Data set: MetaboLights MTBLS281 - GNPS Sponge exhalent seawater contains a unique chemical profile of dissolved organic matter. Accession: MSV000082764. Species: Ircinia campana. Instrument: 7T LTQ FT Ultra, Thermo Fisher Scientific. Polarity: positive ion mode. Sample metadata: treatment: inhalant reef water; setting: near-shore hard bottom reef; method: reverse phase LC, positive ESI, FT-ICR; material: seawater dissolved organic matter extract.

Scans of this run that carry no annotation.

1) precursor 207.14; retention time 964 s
94.8936 0.106, 107.0905 0.068, 108.9925 0.133, 111.0174 0.165, 119.0064 0.061, 120.9709 0.043, 122.9492 0.096, 124.9942 0.061, 131.1022 0.023, 132.9380 0.049, 135.0520 0.042, 137.0493 0.070, 145.0185 0.033, 147.0717 0.270, 149.1376 0.189, 150.9626 1.000, 161.0982 0.162, 163.2095 0.032, 165.0137 0.643, 166.0622 0.023, 171.0904 0.068, 175.1901 0.022, 179.0948 0.264, 189.0618 0.992, 189.9793 0.052, 192.1066 0.038

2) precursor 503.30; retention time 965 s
357.3645 0.058, 361.1671 0.023, 375.2002 0.060, 387.3321 0.021, 421.0950 0.026, 429.0723 0.041, 431.3151 0.029, 439.2558 0.080, 439.9867 0.025, 443.3433 0.037, 449.1037 0.047, 452.8469 0.025, 457.1260 0.128, 458.1341 0.080, 458.9854 0.052, 467.1991 0.224, 468.1169 0.036, 485.1295 1.000, 486.0566 0.138

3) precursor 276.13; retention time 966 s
116.8518 0.021, 137.9901 0.035, 141.0916 0.028, 159.1958 0.035, 168.1062 0.054, 186.1963 0.027, 188.0553 0.057, 202.0653 0.046, 216.1648 0.052, 220.2177 0.033, 230.1294 0.159, 230.9522 0.029, 232.2021 0.074, 234.2388 0.105, 241.1543 0.025, 244.1758 0.076, 244.9013 0.026, 245.8358 0.026, 248.2039 0.178, 258.0347 1.000, 259.1785 0.144, 261.2820 0.032, 263.9942 0.022

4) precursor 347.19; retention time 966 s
205.2402 0.022, 265.2263 0.024, 283.2469 0.052, 285.1516 0.032, 287.0345 0.055, 301.1706 0.143, 303.1896 0.036, 311.0748 0.137, 315.0813 0.031, 319.0930 0.028, 329.1146 1.000, 330.1439 0.036

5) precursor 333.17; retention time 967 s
175.0420 0.022, 235.1019 0.024, 243.2423 0.023, 245.1019 0.026, 249.0098 0.022, 255.1938 0.049, 257.1086 0.024, 259.1724 0.024, 269.1317 0.069, 271.0341 0.061, 273.1171 0.101, 275.2631 0.033, 279.3036 0.034, 285.0672 0.020, 287.0824 0.190, 289.2220 0.054, 291.2041 0.033, 296.9946 0.219, 300.9759 0.023, 303.3012 0.024, 305.2323 0.039, 315.0872 1.000

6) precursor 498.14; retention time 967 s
248.1450 0.030, 310.1837 0.038, 332.2464 0.049, 361.3518 0.039, 362.2667 0.042, 377.2688 0.031, 406.3173 0.035, 417.1329 0.095, 418.0836 0.038, 420.1647 0.040, 434.0100 0.058, 434.5245 0.057, 435.0489 0.251, 438.3644 0.041, 444.3403 0.032, 445.2694 0.040, 452.1327 0.032, 453.0159 1.000, 461.2280 0.068, 462.1497 0.080, 463.0623 0.120, 466.7925 0.071, 471.5350 0.043, 478.8276 0.051, 479.3723 0.354, 480.1303 0.500, 481.0128 0.194, 488.5688 0.054

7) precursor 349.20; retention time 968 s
163.0431 0.027, 203.1728 0.022, 237.1189 0.023, 247.0129 0.022, 259.2714 0.028, 260.9468 0.020, 275.1906 0.051, 285.0478 0.086, 287.0761 0.035, 289.0691 0.050, 290.9882 0.023, 293.1165 0.020, 295.0914 0.048, 303.0943 0.173, 304.0372 0.026, 313.1178 0.199, 317.3346 0.040, 321.2381 0.043, 331.1068 1.000, 332.0667 0.072

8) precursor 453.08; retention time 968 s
191.1588 0.021, 209.0414 0.051, 281.3297 0.021, 289.0709 0.223, 290.1143 0.022, 307.0750 0.076, 324.9008 0.024, 326.0510 0.024, 336.8674 0.112, 347.1444 0.026, 365.2173 0.030, 371.1458 0.028, 381.0714 0.027, 389.1261 0.065, 390.2445 0.020, 392.8310 0.029, 399.1335 0.062, 406.4167 0.038, 407.2884 0.107, 408.2040 0.029, 409.1256 0.052, 416.2068 0.038, 417.0352 0.611, 418.1774 0.030, 434.2182 0.291, 435.0681 1.000, 436.1014 0.067

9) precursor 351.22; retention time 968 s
231.0265 0.026, 271.0669 0.049, 273.2125 0.034, 277.1093 0.032, 280.6965 0.020, 289.1807 0.057, 291.1367 0.040, 293.1746 0.025, 297.1797 0.033, 305.0883 0.138, 306.0618 0.037, 307.1394 0.026, 315.0383 0.155, 323.1146 0.040, 333.0234 1.000, 334.0271 0.042

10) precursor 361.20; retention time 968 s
209.2419 0.025, 215.1898 0.021, 216.1174 0.025, 219.2603 0.022, 233.1419 0.025, 247.2835 0.020, 255.2167 0.022, 283.1707 0.023, 297.1198 0.046, 299.0632 0.059, 301.1671 0.075, 303.1053 0.028, 307.2151 0.025, 315.2192 0.119, 317.0385 0.062, 319.2994 0.025, 325.2526 0.198, 329.1888 0.020, 331.3492 0.028, 342.1165 0.027, 343.0981 1.000, 344.1162 0.052

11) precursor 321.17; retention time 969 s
158.9002 0.025, 173.0775 0.030, 177.0750 0.034, 207.0073 0.028, 231.1608 0.025, 233.0137 0.031, 243.1608 0.043, 246.9799 0.041, 257.2292 0.093, 259.1113 0.061, 261.1001 0.076, 263.0782 0.025, 264.9575 0.020, 267.1803 0.029, 275.1972 0.183, 276.1498 0.038, 277.1978 0.047, 279.1085 0.021, 285.1010 0.150, 289.0070 0.041, 290.1304 0.125, 291.1125 0.031, 293.1068 0.039, 303.1236 1.000, 303.9960 0.079, 321.1724 0.133

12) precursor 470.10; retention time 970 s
332.9657 0.031, 342.1749 0.077, 387.2775 0.048, 389.0174 0.037, 397.3408 0.057, 406.2395 0.059, 407.2131 0.133, 408.3339 0.037, 409.1378 0.058, 411.3337 0.050, 415.2311 0.032, 423.2468 0.110, 424.0800 0.101, 425.1968 0.247, 426.3500 0.068, 427.1827 0.057, 433.2587 0.165, 434.1237 0.115, 435.0471 0.041, 438.1898 0.054, 441.1526 0.064, 442.1400 0.032, 448.0688 0.030, 450.4974 0.057, 451.1483 0.854, 452.2489 0.700, 452.9915 1.000, 461.3186 0.031

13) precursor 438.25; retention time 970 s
307.1065 0.143, 357.2687 0.021, 375.1735 0.042, 392.1745 0.044, 393.2509 0.071, 394.2065 0.022, 402.2846 0.041, 403.1390 0.068, 419.1714 0.039, 420.1074 1.000, 420.9935 0.228

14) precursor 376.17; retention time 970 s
121.9648 0.054, 254.9603 0.031, 312.0978 1.000, 330.2253 0.020, 331.2252 0.034, 339.2666 0.023, 340.0614 0.022, 357.1822 0.121, 358.0335 0.281, 359.1261 0.047

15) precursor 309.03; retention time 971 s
120.9462 0.093, 134.9776 0.057, 138.1256 0.039, 139.0048 0.069, 163.0610 0.127, 181.1064 0.032, 182.0469 0.362, 209.1151 0.033, 227.2068 0.024, 237.1582 0.029, 245.1274 0.070, 246.9182 0.025, 249.2208 0.049, 255.2892 0.040, 262.1025 0.048, 263.0401 0.155, 264.1513 0.038, 265.2452 0.047, 267.0696 0.070, 272.0873 0.060, 273.1078 0.128, 276.2094 0.059, 277.1337 0.059, 280.1019 0.036, 281.1317 0.055, 290.1449 0.285, 291.0207 1.000, 292.0201 0.025

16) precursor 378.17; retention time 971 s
122.0720 0.092, 312.1578 0.192, 313.1278 0.350, 314.1044 1.000, 315.0658 0.033, 317.1509 0.025, 318.1324 0.022, 331.2955 0.023, 332.1433 0.059, 333.1350 0.089, 334.2082 0.020, 341.1747 0.039, 342.1166 0.039, 343.0398 0.024, 359.0909 0.231, 360.0983 0.403, 361.0628 0.168

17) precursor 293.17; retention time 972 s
177.1219 0.020, 187.2390 0.021, 199.1963 0.039, 203.0640 0.030, 205.1729 0.044, 215.2241 0.025, 217.1313 0.025, 219.1169 0.115, 220.2407 0.055, 221.0724 0.037, 228.9996 0.052, 231.2231 0.029, 233.1945 0.099, 237.0739 0.043, 245.1903 0.021, 247.1099 0.167, 249.2289 0.065, 250.1003 0.023, 251.1297 0.070, 257.0525 0.163, 260.9472 0.040, 265.1222 0.126, 274.2525 0.053, 275.0549 1.000, 276.0778 0.068, 278.0934 0.021

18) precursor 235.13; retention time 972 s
105.0503 0.021, 108.9580 0.042, 133.0013 0.040, 137.1489 0.034, 138.1576 0.028, 145.0019 0.020, 147.0494 0.054, 150.9580 0.066, 159.0781 0.023, 161.1260 0.075, 165.0517 0.027, 171.1772 0.022, 175.0441 0.187, 176.9126 0.064, 179.0200 1.000, 189.1248 0.186, 191.0447 0.070, 192.9637 0.128, 199.1129 0.038, 205.1617 0.022, 207.0389 0.183, 217.1812 0.775, 220.0968 0.043

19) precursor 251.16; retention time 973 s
121.1195 0.024, 149.0324 0.036, 167.0091 0.020, 173.1440 0.044, 174.9162 0.034, 177.0505 0.100, 187.0756 0.067, 189.1084 0.030, 191.1034 0.116, 192.1954 0.021, 195.0105 0.024, 205.0705 0.239, 206.0849 0.055, 207.0817 0.040, 209.0636 0.082, 215.0906 0.070, 219.0136 0.043, 222.9601 0.075, 232.0089 0.032, 233.1130 1.000, 234.0970 0.030

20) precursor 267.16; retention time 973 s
161.0627 0.032, 177.1404 0.029, 185.0918 0.021, 195.1538 0.053, 203.0255 0.063, 207.1437 0.033, 209.1355 0.033, 211.1327 0.032, 221.1354 0.132, 222.1749 0.035, 223.2282 0.058, 224.2742 0.026, 225.1399 0.053, 231.0624 0.151, 235.1012 0.025, 239.2437 0.061, 249.0427 1.000, 250.1375 0.088, 252.0037 0.023

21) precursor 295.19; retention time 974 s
191.2466 0.031, 194.9310 0.024, 201.2000 0.023, 207.0943 0.020, 211.2615 0.023, 216.9858 0.031, 221.0548 0.043, 223.1012 0.024, 231.0462 0.062, 233.0178 0.041, 235.1824 0.065, 237.1064 0.083, 239.1668 0.044, 241.2792 0.041, 247.1297 0.025, 249.1710 0.141, 251.0275 0.054, 253.1539 0.054, 259.0983 0.190, 263.0648 0.025, 267.0575 0.089, 277.0660 1.000, 278.0032 0.044

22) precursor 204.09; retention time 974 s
83.9047 0.020, 119.9624 0.020, 121.9213 0.028, 125.9868 0.577, 133.0918 0.024, 138.0169 0.069, 143.9384 0.052, 148.1036 0.029, 158.0332 0.023, 160.0643 0.032, 161.0621 0.034, 162.0925 0.057, 167.9121 0.410, 172.2116 0.031, 176.1477 0.049, 185.9665 1.000, 187.0852 0.037, 188.8784 0.021

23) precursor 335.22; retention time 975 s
225.1946 0.024, 237.2370 0.023, 253.0595 0.025, 257.2972 0.027, 259.2514 0.030, 271.0477 0.062, 273.1390 0.036, 275.1310 0.060, 277.1140 0.027, 281.1730 0.044, 289.1530 0.118, 291.1423 0.037, 299.0425 0.243, 303.1276 0.020, 306.9074 0.038, 317.0880 1.000, 318.0160 0.057

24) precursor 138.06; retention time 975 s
68.9968 0.056, 83.9595 0.028, 95.0056 0.045, 95.9085 1.000, 96.9349 0.450, 110.0848 0.315, 111.0616 0.146, 119.9286 0.218, 120.8740 0.071, 125.8630 0.035

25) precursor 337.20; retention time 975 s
185.1001 0.027, 221.1657 0.039, 235.1469 0.020, 239.1395 0.025, 249.1708 0.034, 253.2155 0.034, 263.1939 0.046, 273.1621 0.086, 275.1517 0.029, 277.2271 0.074, 279.1560 0.022, 282.3474 0.027, 283.2074 0.028, 286.7069 0.022, 291.1718 0.174, 292.0860 0.027, 293.0830 0.072, 301.0207 0.184, 305.2031 0.050, 309.3364 0.055, 319.0941 1.000, 320.1498 0.043

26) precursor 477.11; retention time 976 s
331.0905 0.077, 348.1009 0.054, 349.1789 0.077, 350.0930 0.027, 380.9214 0.025, 394.3631 0.025, 395.2438 0.050, 399.1169 0.038, 403.1468 0.031, 404.1915 0.034, 412.2708 0.039, 413.1765 0.109, 415.2700 0.078, 415.8986 0.024, 417.2146 0.032, 423.3094 0.046, 429.1540 0.039, 430.2303 0.059, 431.2381 0.205, 432.1867 0.072, 433.2550 0.050, 440.1662 0.075, 441.0313 0.201, 443.7948 0.024, 445.1187 0.023, 458.2190 0.397, 459.0429 1.000, 460.0226 0.056

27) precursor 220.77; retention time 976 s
107.0930 0.030, 118.9478 0.038, 121.0626 0.030, 137.0037 0.031, 148.9644 0.035, 150.1939 0.038, 151.0860 0.073, 158.1835 0.036, 159.1600 0.034, 161.1436 0.183, 162.0972 0.077, 163.0993 0.088, 164.0585 0.062, 165.0588 0.085, 174.0681 0.085, 175.0754 0.271, 175.9772 0.070, 177.0359 0.126, 178.0670 0.104, 179.0545 0.237, 185.0262 0.039, 188.1196 0.061, 192.1421 0.134, 193.0195 0.152, 202.0573 0.502, 203.0713 1.000, 204.1768 0.141, 205.2587 0.057

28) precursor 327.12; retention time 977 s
221.1033 0.132, 223.0657 0.032, 235.1976 0.069, 237.1438 0.044, 239.0090 0.022, 245.0897 0.025, 246.9933 0.101, 249.1671 0.048, 263.0780 0.058, 265.1883 0.044, 267.1409 0.064, 270.1719 0.028, 281.0942 1.000, 282.9477 0.031, 290.9889 0.079, 299.1432 0.029, 309.1188 0.805

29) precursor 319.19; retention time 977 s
174.8810 0.026, 191.1538 0.024, 199.1112 0.024, 201.1649 0.037, 211.1037 0.029, 215.2580 0.027, 216.9385 0.024, 227.1419 0.025, 241.2075 0.045, 245.0358 0.048, 259.1437 0.083, 265.2026 0.024, 271.1189 0.022, 273.0996 0.172, 277.1182 0.040, 283.1369 0.135, 291.1938 0.064, 301.1616 1.000, 301.9348 0.030

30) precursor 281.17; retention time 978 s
165.1031 0.032, 175.2004 0.028, 181.1197 0.021, 199.0405 0.022, 203.1003 0.025, 211.0653 0.032, 221.0196 0.124, 225.1026 0.033, 235.0420 0.188, 237.2270 0.060, 238.1159 0.034, 239.1208 0.073, 245.1252 0.123, 249.2131 0.055, 253.1575 0.124, 263.0784 1.000, 264.0750 0.046

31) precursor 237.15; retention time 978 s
119.0335 0.051, 125.1162 0.022, 149.0212 0.036, 163.0492 0.053, 164.8783 0.095, 167.0697 0.034, 173.1418 0.060, 175.1093 0.021, 177.0784 0.133, 178.9523 0.039, 180.9857 0.048, 191.1362 0.158, 193.1429 0.035, 195.1417 0.079, 201.0884 0.071, 205.1020 0.041, 209.0189 0.141, 219.0485 1.000, 219.8687 0.061, 222.0990 0.020

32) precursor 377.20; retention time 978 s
122.0446 0.028, 197.1478 0.021, 249.0425 0.044, 295.0623 0.036, 297.1136 0.020, 303.1749 0.025, 305.2757 0.024, 312.1269 0.254, 313.1416 0.158, 317.1000 0.066, 323.1641 0.044, 331.0950 0.127, 332.1623 0.040, 333.0945 0.054, 341.1770 0.145, 358.0380 0.136, 359.0818 1.000, 360.0066 0.093

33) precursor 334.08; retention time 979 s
271.0015 0.143, 272.0427 0.208, 287.0854 0.221, 288.1295 0.347, 289.1309 0.197, 290.0413 0.177, 297.2067 0.207, 298.2145 0.147, 305.0692 0.192, 306.1451 0.504, 315.1154 0.892, 316.1433 1.000, 317.0374 0.151

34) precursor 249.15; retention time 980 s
118.9723 0.022, 145.0504 0.028, 147.0723 0.020, 161.0145 0.055, 165.0928 0.037, 171.1323 0.021, 175.1656 0.088, 185.0735 0.063, 187.1525 0.042, 189.0744 0.100, 192.9786 0.072, 203.1050 0.264, 205.0884 0.073, 207.1269 0.114, 213.0952 0.085, 221.0925 0.049, 231.0607 1.000, 232.0373 0.033

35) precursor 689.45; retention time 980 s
312.8082 0.051, 357.2628 0.056, 365.9956 0.042, 377.3632 0.043, 384.0926 0.059, 420.6586 0.057, 464.0713 0.045, 472.9393 0.046, 540.3054 0.053, 559.2169 0.041, 561.2453 0.101, 587.0452 0.048, 599.2036 0.093, 609.9711 0.099, 614.6476 0.111, 617.2435 0.136, 628.1426 0.137, 635.2966 0.070, 643.0865 0.201, 645.1318 0.051, 646.5813 0.085, 651.1849 0.041, 653.1889 0.344, 654.0888 0.085, 657.2790 0.060, 671.0689 1.000, 672.1600 0.270, 673.6943 0.106

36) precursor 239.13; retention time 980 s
109.0111 0.049, 133.0401 0.032, 151.0264 0.031, 153.0319 0.033, 161.1174 0.021, 175.0847 0.026, 177.0542 0.028, 179.0828 0.675, 180.9907 0.052, 183.1383 0.023, 193.0332 0.269, 195.0786 0.033, 196.9978 1.000, 203.0521 0.067, 210.9727 0.084, 221.0255 0.966

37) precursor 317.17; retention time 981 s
133.1534 0.027, 147.1107 0.024, 175.0291 0.026, 196.9870 0.042, 212.9482 0.024, 215.1388 0.161, 216.9993 0.041, 219.0204 0.085, 223.1761 0.025, 225.1831 0.024, 227.2153 0.032, 228.9937 0.026, 235.2053 0.031, 243.1714 0.080, 253.1365 0.101, 255.2186 0.039, 257.0771 0.046, 259.0418 0.030, 261.0150 0.031, 267.0905 0.036, 271.1437 0.203, 273.1944 0.035, 275.1994 0.042, 281.1834 0.141, 285.0653 0.116, 289.2754 0.099, 299.0506 1.000, 299.7898 0.039

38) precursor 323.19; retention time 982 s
156.9901 0.027, 165.1463 0.026, 171.0049 0.031, 179.2185 0.027, 185.1428 0.035, 195.2161 0.036, 196.1578 0.025, 197.2457 0.026, 201.1336 0.040, 221.1524 0.046, 223.1190 0.028, 229.0831 0.027, 231.1278 0.053, 248.9290 0.028, 261.2660 0.045, 263.2641 0.081, 265.2208 0.025, 276.3376 0.030, 277.1548 0.191, 278.2185 0.043, 279.0204 0.137, 281.0751 0.092, 287.0927 0.215, 291.1743 0.148, 295.0649 0.053, 305.0949 1.000, 306.2096 0.024, 308.2755 0.027

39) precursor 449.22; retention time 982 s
243.2814 0.025, 257.1837 0.022, 263.1360 0.032, 305.1081 0.030, 321.1187 0.050, 322.0520 0.023, 337.1209 0.033, 347.2777 0.027, 357.1217 0.033, 361.2906 0.028, 367.1646 0.024, 385.0828 0.099, 386.1750 0.029, 387.1876 0.051, 387.7915 0.028, 388.3182 0.026, 389.0804 0.078, 395.1952 0.068, 403.2307 0.135, 404.3905 0.036, 405.2074 0.076, 413.1308 0.203, 417.1238 0.026, 421.2556 0.094, 430.1394 0.190, 431.0815 1.000, 432.0471 0.117, 439.7949 0.042

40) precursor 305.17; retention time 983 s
144.0901 0.039, 151.1456 0.024, 159.1193 0.028, 177.1134 0.042, 187.1231 0.020, 203.0754 0.041, 205.0203 0.247, 206.9688 0.022, 217.1329 0.038, 219.0549 0.045, 221.0726 0.032, 227.2588 0.028, 229.1294 0.044, 231.2257 0.025, 241.0995 0.068, 245.1853 0.095, 247.1675 0.110, 259.1170 0.225, 261.2643 0.028, 263.2047 0.051, 269.0348 0.086, 277.2018 0.057, 287.0653 1.000, 288.0145 0.060

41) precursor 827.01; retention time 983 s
317.1489 0.132, 458.6787 0.106, 460.2503 0.065, 475.0869 0.085, 515.4770 0.093, 527.4036 0.061, 537.4948 0.077, 556.0291 0.096, 602.9172 0.090, 613.1849 0.106, 614.3969 0.067, 619.4691 0.107, 637.6689 0.154, 659.2488 0.059, 685.1441 0.106, 698.9218 0.052, 708.4772 0.070, 728.6387 0.081, 737.9097 0.103, 754.3529 0.212, 765.6099 0.051, 772.9828 0.055, 780.7091 0.225, 782.1570 0.225, 783.1539 0.382, 790.4711 0.327, 808.2936 1.000, 809.1577 0.889

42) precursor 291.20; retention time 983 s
134.9348 0.053, 136.9860 0.064, 147.1554 0.026, 159.0776 0.021, 173.0702 0.063, 187.2064 0.022, 189.1129 0.033, 199.1698 0.047, 203.2618 0.085, 211.1373 0.034, 213.1278 0.045, 217.1593 0.052, 219.0710 0.022, 227.1555 0.052, 229.1850 0.027, 231.0854 0.117, 233.1926 0.069, 235.0343 0.099, 245.1667 0.225, 247.1231 0.048, 249.1703 0.094, 255.1430 0.140, 259.1396 0.035, 260.7107 0.041, 263.0468 0.124, 273.0658 1.000, 274.0194 0.061, 276.3167 0.031

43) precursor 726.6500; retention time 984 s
391.3424 0.051, 393.2151 0.065, 421.2445 0.051, 467.2459 0.048, 468.1027 0.068, 487.2872 0.037, 495.1121 0.039, 502.9332 0.120, 522.1278 0.087, 533.4252 0.050, 565.3173 0.085, 588.7386 0.057, 607.3662 0.073, 627.1723 0.062, 628.4844 0.042, 638.0704 0.052, 648.3166 0.061, 658.2381 0.076, 673.2869 0.074, 680.2129 0.053, 682.1500 0.055, 689.4539 0.042, 690.0185 0.075, 690.9239 0.250, 697.0823 0.052, 708.0823 1.000, 709.0103 0.889, 716.8788 0.050

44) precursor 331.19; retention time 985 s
121.0000 0.021, 151.0506 0.035, 173.1642 0.054, 221.2146 0.029, 227.1980 0.098, 229.1748 0.076, 235.1243 0.022, 259.2858 0.081, 267.2827 0.051, 272.0384 0.049, 285.2415 0.198, 286.2073 0.074, 287.0536 0.151, 287.8758 0.037, 289.1577 0.268, 295.2037 0.174, 296.1402 0.119, 303.0733 0.367, 304.2948 0.048, 308.7782 0.120, 312.3717 0.204, 313.1447 1.000, 314.0693 0.082, 316.1154 0.096, 316.8613 0.031

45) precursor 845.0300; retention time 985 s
391.3822 0.067, 451.4430 0.061, 452.7238 0.184, 650.2139 0.082, 684.4744 0.145, 704.5956 0.118, 712.1938 0.070, 716.5140 0.162, 717.9588 0.346, 728.9160 0.199, 741.0343 0.063, 746.4605 0.481, 755.2120 0.097, 760.5430 0.042, 782.3801 0.091, 783.2899 0.325, 786.8549 0.272, 797.9820 0.145, 800.1433 0.099, 801.1428 0.154, 806.7894 0.434, 807.9155 0.175, 808.7463 0.425, 813.3648 0.088, 818.3107 0.349, 826.1071 1.000, 827.2090 0.712, 827.8733 0.408

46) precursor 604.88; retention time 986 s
218.9751 0.048, 305.1434 0.065, 317.1666 0.059, 349.3812 0.040, 402.0908 0.036, 404.9926 0.041, 415.5078 0.035, 427.3901 0.052, 440.9844 0.053, 443.2405 0.044, 461.3101 0.036, 477.1576 0.188, 522.0486 0.056, 523.3144 0.059, 525.4673 0.050, 540.7914 0.057, 542.2410 0.085, 543.2325 0.147, 559.1445 0.104, 560.0240 0.040, 561.3370 0.117, 562.2761 0.037, 563.2174 0.071, 568.1088 0.231, 569.1141 0.302, 573.9906 0.060, 586.0879 1.000, 587.0532 0.964

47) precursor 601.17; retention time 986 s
353.3640 0.067, 355.1585 0.045, 431.0740 0.048, 436.2239 0.055, 439.3611 0.061, 454.9799 0.073, 457.3232 0.070, 473.1820 0.123, 474.1102 0.124, 475.0497 0.054, 493.8897 0.037, 502.4379 0.065, 503.2252 0.124, 511.1529 0.048, 523.3342 0.050, 529.3943 0.047, 536.9545 0.133, 539.1205 0.046, 547.0709 0.126, 555.2039 0.094, 556.2926 0.048, 557.3961 0.229, 564.3222 0.131, 565.2452 0.170, 571.4318 0.074, 582.2230 0.562, 583.1490 1.000, 584.0740 0.060

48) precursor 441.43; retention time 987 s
253.0729 0.025, 286.8643 0.035, 313.1833 0.042, 323.1657 0.042, 341.2726 0.029, 359.2322 0.030, 368.2137 0.025, 368.9601 0.029, 377.2604 0.078, 378.2695 0.062, 379.1466 0.080, 381.1908 0.046, 384.4737 0.032, 387.1986 0.042, 395.1890 0.123, 396.2352 0.043, 397.4014 0.032, 399.1292 0.037, 400.1653 0.039, 405.0362 0.259, 410.1720 0.031, 413.1669 0.055, 422.4886 0.055, 423.1385 1.000, 424.1172 0.320, 431.7813 0.044, 432.2944 0.040, 433.5218 0.033

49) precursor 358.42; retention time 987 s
161.9894 0.115, 163.0939 0.082, 170.9064 0.186, 188.1947 0.066, 227.2604 0.169, 233.0633 0.112, 253.1769 0.068, 260.2289 0.138, 262.0065 0.160, 267.7329 0.075, 282.0752 0.171, 285.8436 0.141, 294.1225 0.072, 296.7938 0.139, 300.2575 0.108, 301.9509 0.064, 310.2361 0.137, 312.1815 0.203, 312.7664 0.181, 314.1991 0.145, 314.9437 0.058, 316.1977 0.116, 321.0540 0.108, 322.3661 0.345, 330.0316 0.090, 331.2787 0.086, 340.2586 1.000, 343.1160 0.062

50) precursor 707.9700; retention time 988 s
257.1697 0.084, 288.7290 0.072, 329.0879 0.115, 355.3275 0.100, 374.1661 0.086, 456.3319 0.137, 483.3078 0.092, 531.3455 0.110, 545.4073 0.090, 554.9880 0.087, 579.3419 0.127, 616.1454 0.132, 620.1904 0.135, 631.1426 0.082, 636.3218 0.111, 639.8902 0.125, 642.8850 0.172, 648.5580 0.093, 650.2733 0.076, 658.2071 0.093, 662.3109 0.299, 664.3184 0.250, 670.9118 0.140, 672.3203 0.100, 673.0466 0.081, 680.1055 0.120, 689.0616 0.626, 689.8514 1.000

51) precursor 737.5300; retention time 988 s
247.9634 0.053, 357.0732 0.070, 403.7469 0.048, 406.4353 0.115, 441.2625 0.040, 464.8089 0.052, 563.6385 0.047, 567.2410 0.071, 573.9883 0.039, 576.3404 0.054, 591.3634 0.071, 609.4113 0.043, 621.2511 0.094, 631.0868 0.049, 659.1813 0.048, 663.3960 0.039, 678.8605 0.071, 679.3618 0.042, 691.2830 0.107, 694.2837 0.040, 701.1048 0.076, 702.1245 0.051, 704.0806 0.038, 708.7936 0.056, 710.0443 0.053, 719.0880 1.000, 719.9092 0.305, 720.4753 0.039
